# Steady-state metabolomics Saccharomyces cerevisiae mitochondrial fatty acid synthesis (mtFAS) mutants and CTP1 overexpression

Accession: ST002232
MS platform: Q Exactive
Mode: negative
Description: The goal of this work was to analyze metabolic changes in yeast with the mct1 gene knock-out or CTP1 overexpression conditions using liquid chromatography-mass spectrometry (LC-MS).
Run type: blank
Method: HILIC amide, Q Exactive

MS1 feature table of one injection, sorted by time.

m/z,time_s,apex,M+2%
186.067,142,1.5e6,-
242.105,142,1.5e6,-
96.964,142,5.6e6,-
136.892,142,5.3e6,-
179.883,142,3.7e6,-
216.909,142,1.6e6,-
98.956,143,2.1e6,-
138.971,143,2.3e6,-
176.998,144,2.3e6,-
139.052,144,2.3e6,-
91.034,144,2.2e6,-
82.030,144,5.5e6,-
82.041,144,3.7e6,-
118.005,144,1.7e6,-
122.025,144,1.5e6,-
259.839,144,8.5e6,-
194.928,144,5.8e6,-
136.892,144,4.5e6,-
196.885,144,3.4e6,-
135.895,144,1.9e6,-
82.041,147,3.6e6,-
92.026,147,7.9e6,-
82.030,147,5.8e6,-
108.057,147,4.1e6,-
81.046,147,3.8e6,-
107.038,147,1.5e6,-
136.892,148,3.8e6,-
196.885,148,2.6e6,-
135.895,148,1.6e6,-
134.895,149,7.7e6,-
136.892,149,2.2e6,-
81.046,151,3.6e6,-
82.041,151,3.3e6,-
82.030,152,7.1e6,-
81.046,152,4.7e6,-
106.045,152,2.0e6,-
107.038,152,1.9e6,-
222.079,152,1.6e6,-
82.041,153,4.8e6,-
134.895,154,5.3e6,-
